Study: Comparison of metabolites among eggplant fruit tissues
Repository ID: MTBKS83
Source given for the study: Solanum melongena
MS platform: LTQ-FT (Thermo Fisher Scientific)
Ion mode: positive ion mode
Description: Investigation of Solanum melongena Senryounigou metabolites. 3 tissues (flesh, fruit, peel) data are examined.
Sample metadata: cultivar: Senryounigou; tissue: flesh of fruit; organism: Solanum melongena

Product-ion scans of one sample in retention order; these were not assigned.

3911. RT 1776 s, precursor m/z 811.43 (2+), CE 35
* mass:1222.61 | i:6
* mass:1221.53 | i:6
* mass:1165.63 | i:10
* mass:1164.55 | i:15
* mass:1066.53 | i:5
* mass:1065.62 | i:8
* mass:994.47 | i:4
* mass:793.68 | i:6
* mass:788.15 | i:16
* mass:737.59 | i:19
* mass:736.61 | i:100
* mass:727.69 | i:6
* mass:722.63 | i:14
* mass:681.05 | i:14
* mass:680.08 | i:50
* mass:666.61 | i:11
* mass:665.85 | i:11
* mass:308.25 | i:4

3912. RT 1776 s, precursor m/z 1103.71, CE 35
* mass:1084.64 | i:12
* mass:1083.55 | i:19
* mass:1044.60 | i:19
* mass:1043.48 | i:30
* mass:893.46 | i:8
* mass:892.50 | i:14
* mass:891.77 | i:8
* mass:834.36 | i:7
* mass:667.42 | i:8
* mass:666.46 | i:43
* mass:665.34 | i:100
* mass:648.33 | i:6
* mass:647.35 | i:21
* mass:632.43 | i:6
* mass:607.32 | i:13
* mass:486.25 | i:11
* mass:485.33 | i:15
* mass:339.19 | i:6

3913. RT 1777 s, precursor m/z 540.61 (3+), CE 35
* mass:737.48 | i:23
* mass:736.63 | i:100
* mass:680.85 | i:2
* mass:680.08 | i:8
* mass:582.72 | i:3
* mass:525.69 | i:3
* mass:509.88 | i:11
* mass:498.46 | i:4
* mass:497.83 | i:5
* mass:491.55 | i:13
* mass:482.43 | i:3

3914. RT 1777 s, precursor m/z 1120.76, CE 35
* mass:1102.62 | i:100
* mass:1101.48 | i:16
* mass:1094.60 | i:3
* mass:1093.51 | i:6
* mass:1084.67 | i:21
* mass:1083.90 | i:3
* mass:1045.31 | i:9
* mass:1044.37 | i:38
* mass:1043.42 | i:14
* mass:922.72 | i:8
* mass:893.53 | i:7
* mass:892.54 | i:3
* mass:666.34 | i:36
* mass:665.34 | i:37
* mass:648.31 | i:3
* mass:570.45 | i:5
* mass:493.12 | i:3
* mass:485.49 | i:5

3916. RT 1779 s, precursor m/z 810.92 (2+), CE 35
* mass:1222.66 | i:9
* mass:1221.62 | i:13
* mass:1165.67 | i:19
* mass:1164.60 | i:27
* mass:1066.46 | i:8
* mass:1065.48 | i:14
* mass:994.58 | i:7
* mass:793.24 | i:9
* mass:788.65 | i:17
* mass:787.93 | i:21
* mass:738.05 | i:14
* mass:737.14 | i:95
* mass:736.40 | i:100
* mass:727.63 | i:11
* mass:722.68 | i:22
* mass:680.91 | i:14
* mass:680.10 | i:91
* mass:666.06 | i:25

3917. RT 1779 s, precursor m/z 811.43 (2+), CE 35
* mass:1221.58 | i:11
* mass:1166.58 | i:7
* mass:1165.62 | i:19
* mass:1164.58 | i:27
* mass:1065.53 | i:17
* mass:794.05 | i:8
* mass:793.29 | i:12
* mass:788.20 | i:25
* mass:738.07 | i:12
* mass:737.11 | i:76
* mass:736.41 | i:100
* mass:727.66 | i:8
* mass:723.65 | i:6
* mass:722.64 | i:24
* mass:681.08 | i:16
* mass:680.12 | i:82
* mass:667.00 | i:7
* mass:666.06 | i:29

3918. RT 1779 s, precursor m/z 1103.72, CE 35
* mass:1084.71 | i:8
* mass:1083.59 | i:23
* mass:1045.65 | i:6
* mass:1044.60 | i:12
* mass:1043.54 | i:28
* mass:893.52 | i:10
* mass:892.44 | i:13
* mass:891.49 | i:6
* mass:667.35 | i:10
* mass:666.41 | i:39
* mass:665.36 | i:100
* mass:648.30 | i:5
* mass:647.42 | i:20
* mass:632.44 | i:6
* mass:607.38 | i:11
* mass:486.36 | i:9
* mass:485.30 | i:10
* mass:339.30 | i:8

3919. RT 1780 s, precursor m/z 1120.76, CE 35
* mass:1103.60 | i:4
* mass:1102.55 | i:100
* mass:1101.79 | i:20
* mass:1084.54 | i:14
* mass:1044.65 | i:35
* mass:1044.01 | i:13
* mass:964.86 | i:5
* mass:893.35 | i:24
* mass:892.40 | i:9
* mass:860.67 | i:6
* mass:784.50 | i:5
* mass:667.32 | i:6
* mass:666.40 | i:51
* mass:665.28 | i:33
* mass:648.49 | i:4
* mass:647.31 | i:7
* mass:570.88 | i:4
* mass:486.22 | i:6

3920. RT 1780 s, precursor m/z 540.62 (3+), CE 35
* mass:738.11 | i:5
* mass:737.49 | i:12
* mass:736.65 | i:100
* mass:680.18 | i:6
* mass:626.33 | i:2
* mass:582.97 | i:3
* mass:525.81 | i:5
* mass:509.85 | i:9
* mass:498.00 | i:3
* mass:491.57 | i:13
* mass:481.96 | i:3

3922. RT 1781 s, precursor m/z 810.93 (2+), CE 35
* mass:1222.76 | i:5
* mass:1221.62 | i:10
* mass:1166.69 | i:3
* mass:1165.60 | i:12
* mass:1164.59 | i:20
* mass:1066.56 | i:5
* mass:1065.56 | i:8
* mass:793.57 | i:12
* mass:788.23 | i:20
* mass:737.63 | i:21
* mass:736.68 | i:100
* mass:728.60 | i:4
* mass:727.78 | i:4
* mass:723.62 | i:6
* mass:722.70 | i:15
* mass:680.59 | i:33
* mass:679.83 | i:38
* mass:666.19 | i:19

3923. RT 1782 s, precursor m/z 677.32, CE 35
* mass:659.15 | i:22
* mass:645.32 | i:47
* mass:641.43 | i:13
* mass:627.25 | i:46
* mass:503.09 | i:6
* mass:486.33 | i:7
* mass:485.23 | i:48
* mass:468.23 | i:7
* mass:467.20 | i:100
* mass:453.23 | i:29
* mass:449.41 | i:14
* mass:435.40 | i:47
* mass:434.78 | i:12
* mass:417.40 | i:26
* mass:407.48 | i:8
* mass:365.21 | i:9
* mass:291.31 | i:7
* mass:281.35 | i:6

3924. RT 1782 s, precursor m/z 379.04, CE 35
* mass:312.10 | i:27
* mass:311.00 | i:12
* mass:309.98 | i:100

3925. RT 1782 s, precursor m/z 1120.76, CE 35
* mass:1103.79 | i:7
* mass:1102.57 | i:100
* mass:1101.74 | i:8
* mass:1088.63 | i:4
* mass:1087.95 | i:5
* mass:1084.39 | i:11
* mass:1044.53 | i:34
* mass:971.69 | i:3
* mass:966.91 | i:6
* mass:893.44 | i:14
* mass:860.47 | i:6
* mass:725.83 | i:3
* mass:667.41 | i:11
* mass:666.34 | i:41
* mass:665.31 | i:36
* mass:648.53 | i:5
* mass:608.45 | i:3
* mass:514.40 | i:3

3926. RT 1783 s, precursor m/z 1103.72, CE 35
* mass:1084.67 | i:13
* mass:1083.60 | i:20
* mass:1045.77 | i:7
* mass:1044.56 | i:15
* mass:1043.49 | i:45
* mass:893.38 | i:11
* mass:892.56 | i:10
* mass:891.92 | i:9
* mass:667.33 | i:9
* mass:666.40 | i:35
* mass:665.35 | i:100
* mass:648.34 | i:7
* mass:647.32 | i:26
* mass:607.35 | i:8
* mass:536.47 | i:7
* mass:486.23 | i:11
* mass:485.31 | i:13
* mass:339.14 | i:7

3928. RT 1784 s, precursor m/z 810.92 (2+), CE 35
* mass:1222.66 | i:4
* mass:1221.67 | i:8
* mass:1165.55 | i:11
* mass:1164.61 | i:19
* mass:1066.47 | i:5
* mass:1065.48 | i:10
* mass:793.59 | i:5
* mass:789.20 | i:5
* mass:788.10 | i:20
* mass:738.21 | i:4
* mass:737.56 | i:10
* mass:736.63 | i:100
* mass:727.79 | i:4
* mass:722.77 | i:15
* mass:680.57 | i:34
* mass:679.84 | i:33
* mass:667.19 | i:4
* mass:666.18 | i:19

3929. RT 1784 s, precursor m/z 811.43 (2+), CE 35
* mass:1221.61 | i:7
* mass:1166.62 | i:4
* mass:1165.60 | i:11
* mass:1164.61 | i:17
* mass:1065.52 | i:9
* mass:994.47 | i:4
* mass:793.22 | i:8
* mass:788.13 | i:17
* mass:737.57 | i:19
* mass:736.67 | i:100
* mass:728.24 | i:4
* mass:727.61 | i:6
* mass:723.06 | i:9
* mass:722.35 | i:5
* mass:681.03 | i:12
* mass:680.08 | i:52
* mass:666.58 | i:6
* mass:665.83 | i:10

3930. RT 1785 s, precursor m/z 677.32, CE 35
* mass:659.24 | i:13
* mass:645.24 | i:30
* mass:641.07 | i:9
* mass:628.23 | i:5
* mass:627.19 | i:46
* mass:609.30 | i:14
* mass:503.07 | i:7
* mass:485.18 | i:100
* mass:467.34 | i:87
* mass:454.30 | i:7
* mass:453.19 | i:41
* mass:449.43 | i:12
* mass:436.35 | i:10
* mass:435.19 | i:42
* mass:417.29 | i:11
* mass:371.52 | i:5
* mass:291.28 | i:9
* mass:281.09 | i:5

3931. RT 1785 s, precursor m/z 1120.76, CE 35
* mass:1103.42 | i:10
* mass:1102.53 | i:100
* mass:1101.61 | i:19
* mass:1085.21 | i:9
* mass:1084.30 | i:38
* mass:1045.42 | i:9
* mass:1044.56 | i:47
* mass:1043.44 | i:6
* mass:974.64 | i:3
* mass:965.62 | i:4
* mass:893.52 | i:11
* mass:892.71 | i:16
* mass:666.33 | i:32
* mass:665.34 | i:32
* mass:648.47 | i:6
* mass:647.58 | i:8
* mass:542.18 | i:3
* mass:485.39 | i:6

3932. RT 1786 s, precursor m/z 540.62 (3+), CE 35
* mass:737.57 | i:18
* mass:736.63 | i:100
* mass:680.71 | i:3
* mass:679.86 | i:6
* mass:525.86 | i:3
* mass:509.70 | i:8
* mass:498.04 | i:4
* mass:491.51 | i:13

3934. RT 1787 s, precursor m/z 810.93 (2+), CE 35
* mass:1222.63 | i:6
* mass:1221.57 | i:10
* mass:1165.64 | i:14
* mass:1164.59 | i:21
* mass:1066.58 | i:5
* mass:1065.58 | i:11
* mass:794.02 | i:5
* mass:793.10 | i:9
* mass:788.13 | i:16
* mass:737.59 | i:24
* mass:736.65 | i:100
* mass:728.13 | i:7
* mass:723.14 | i:12
* mass:722.41 | i:16
* mass:680.92 | i:11
* mass:680.07 | i:63
* mass:666.65 | i:14
* mass:665.82 | i:13

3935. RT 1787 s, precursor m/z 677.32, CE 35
* mass:659.14 | i:16
* mass:645.29 | i:18
* mass:642.27 | i:6
* mass:641.36 | i:12
* mass:627.07 | i:34
* mass:609.33 | i:9
* mass:503.37 | i:6
* mass:485.22 | i:74
* mass:467.26 | i:100
* mass:453.15 | i:38
* mass:449.41 | i:17
* mass:435.29 | i:69
* mass:417.27 | i:15
* mass:407.32 | i:10
* mass:389.33 | i:6
* mass:361.13 | i:6
* mass:357.37 | i:6
* mass:281.17 | i:12

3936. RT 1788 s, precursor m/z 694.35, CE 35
* mass:676.93 | i:100
* mass:675.02 | i:5
* mass:659.17 | i:10
* mass:645.28 | i:21
* mass:641.49 | i:8
* mass:629.66 | i:5
* mass:627.07 | i:59
* mass:608.97 | i:8
* mass:596.42 | i:7
* mass:502.96 | i:11
* mass:485.13 | i:79
* mass:467.31 | i:80
* mass:453.27 | i:29
* mass:435.29 | i:31
* mass:417.27 | i:6
* mass:407.37 | i:8
* mass:355.19 | i:12
* mass:281.17 | i:18

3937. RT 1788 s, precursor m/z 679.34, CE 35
* mass:661.27 | i:22
* mass:660.44 | i:21
* mass:647.27 | i:79
* mass:646.17 | i:23
* mass:629.19 | i:16
* mass:628.19 | i:23
* mass:487.28 | i:100
* mass:486.31 | i:52
* mass:485.10 | i:20
* mass:469.28 | i:30
* mass:468.34 | i:69
* mass:467.34 | i:25
* mass:455.30 | i:52
* mass:454.35 | i:26
* mass:437.40 | i:45
* mass:436.33 | i:18
* mass:435.36 | i:32
* mass:273.18 | i:15

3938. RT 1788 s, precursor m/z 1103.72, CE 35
* mass:1085.71 | i:5
* mass:1084.63 | i:17
* mass:1083.64 | i:17
* mass:1045.64 | i:10
* mass:1044.55 | i:22
* mass:1043.52 | i:33
* mass:892.29 | i:18
* mass:834.24 | i:5
* mass:667.39 | i:11
* mass:666.35 | i:38
* mass:665.29 | i:100
* mass:648.41 | i:8
* mass:647.38 | i:17
* mass:632.38 | i:5
* mass:607.45 | i:8
* mass:504.29 | i:6
* mass:486.34 | i:11
* mass:485.31 | i:16

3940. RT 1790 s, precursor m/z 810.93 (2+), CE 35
* mass:1222.67 | i:5
* mass:1221.67 | i:7
* mass:1166.57 | i:4
* mass:1165.55 | i:11
* mass:1164.56 | i:18
* mass:1066.49 | i:6
* mass:1065.44 | i:9
* mass:793.62 | i:7
* mass:788.95 | i:5
* mass:788.20 | i:14
* mass:737.58 | i:22
* mass:736.66 | i:100
* mass:728.27 | i:4
* mass:722.98 | i:5
* mass:722.33 | i:4
* mass:681.08 | i:10
* mass:680.11 | i:56
* mass:666.17 | i:13

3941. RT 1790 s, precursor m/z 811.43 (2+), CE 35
* mass:1222.64 | i:10
* mass:1221.63 | i:14
* mass:1165.55 | i:15
* mass:1164.54 | i:30
* mass:1066.54 | i:7
* mass:1065.49 | i:11
* mass:793.23 | i:11
* mass:789.13 | i:7
* mass:788.11 | i:23
* mass:738.02 | i:9
* mass:737.12 | i:79
* mass:736.46 | i:100
* mass:722.59 | i:21
* mass:681.55 | i:9
* mass:680.49 | i:67
* mass:679.87 | i:45
* mass:666.65 | i:10
* mass:665.89 | i:14

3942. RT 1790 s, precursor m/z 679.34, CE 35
* mass:661.42 | i:11
* mass:660.25 | i:25
* mass:647.33 | i:100
* mass:646.20 | i:29
* mass:629.32 | i:13
* mass:628.21 | i:15
* mass:487.35 | i:78
* mass:486.55 | i:73
* mass:485.45 | i:24
* mass:469.24 | i:24
* mass:468.22 | i:43
* mass:455.15 | i:51
* mass:453.86 | i:16
* mass:437.41 | i:70
* mass:436.77 | i:14
* mass:419.50 | i:13
* mass:273.23 | i:14
* mass:271.23 | i:11

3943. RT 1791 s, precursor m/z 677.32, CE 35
* mass:659.21 | i:10
* mass:645.40 | i:20
* mass:641.29 | i:20
* mass:627.15 | i:36
* mass:609.35 | i:6
* mass:597.32 | i:5
* mass:503.24 | i:6
* mass:485.32 | i:100
* mass:468.33 | i:6
* mass:467.33 | i:93
* mass:453.37 | i:33
* mass:449.22 | i:11
* mass:435.26 | i:47
* mass:434.65 | i:6
* mass:417.19 | i:15
* mass:407.31 | i:7
* mass:389.31 | i:7
* mass:281.15 | i:10

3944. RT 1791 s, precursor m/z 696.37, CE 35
* mass:679.29 | i:23
* mass:678.45 | i:35
* mass:677.55 | i:14
* mass:661.41 | i:7
* mass:647.39 | i:100
* mass:646.69 | i:47
* mass:629.20 | i:40
* mass:628.06 | i:17
* mass:487.13 | i:94
* mass:486.14 | i:18
* mass:485.11 | i:9
* mass:469.32 | i:10
* mass:468.00 | i:16
* mass:455.21 | i:88
* mass:437.49 | i:12
* mass:413.23 | i:8
* mass:355.19 | i:18
* mass:337.21 | i:7

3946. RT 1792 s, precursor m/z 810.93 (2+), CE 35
* mass:1222.61 | i:5
* mass:1221.53 | i:9
* mass:1166.60 | i:4
* mass:1165.56 | i:10
* mass:1164.54 | i:21
* mass:1065.56 | i:8
* mass:793.61 | i:6
* mass:788.58 | i:10
* mass:787.92 | i:9
* mass:738.10 | i:6
* mass:737.46 | i:15
* mass:736.64 | i:100
* mass:727.77 | i:5
* mass:722.69 | i:16
* mass:681.09 | i:9
* mass:680.19 | i:59
* mass:667.00 | i:4
* mass:666.14 | i:20
